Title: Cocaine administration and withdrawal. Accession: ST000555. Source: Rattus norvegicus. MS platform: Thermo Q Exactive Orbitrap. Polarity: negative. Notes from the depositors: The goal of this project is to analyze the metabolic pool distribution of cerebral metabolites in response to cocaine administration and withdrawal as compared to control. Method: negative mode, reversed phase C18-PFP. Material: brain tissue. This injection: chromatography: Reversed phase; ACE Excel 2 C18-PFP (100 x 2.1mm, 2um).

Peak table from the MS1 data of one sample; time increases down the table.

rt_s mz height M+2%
376 989.4 1.2e4 -
376 979.3 1.0e4 -
376 986.1 9.4e3 -
376 454.3 8.4e3 -
376 840.8 7.9e3 -
376 206.8 6.9e3 -
376 707.6 5.5e3 -
376 988.2 5.3e3 -
376 991.6 5.2e3 -
376 401.0 4.4e4 6
376 484.7 2.6e4 -
376 272.8 2.3e4 -
376 378.7 1.6e4 -
376 188.9 1.5e4 -
376 824.7 1.3e4 -
376 347.8 9.0e3 -
376 985.2 7.5e3 -
376 348.6 6.4e3 -
376 367.2 6.0e3 -
376 498.7 6.0e3 -
376 454.7 5.3e3 -
377 370.8 1.2e4 -
377 228.8 1.2e4 -
377 101.0 1.1e4 -
377 167.0 1.1e4 -
377 612.9 9.4e3 -
377 334.2 8.7e3 -
377 590.6 8.5e3 -
377 145.0 7.8e3 -
377 264.7 7.4e3 -
377 389.9 6.9e3 -
377 295.0 6.5e3 -
377 185.0 1.4e4 -
377 416.9 5.5e3 -
378 356.7 2.1e4 -
378 440.6 1.6e4 -
378 436.9 6.1e3 -
379 198.8 7.0e3 -
379 350.8 5.7e3 -
385 95.0 1.1e4 -
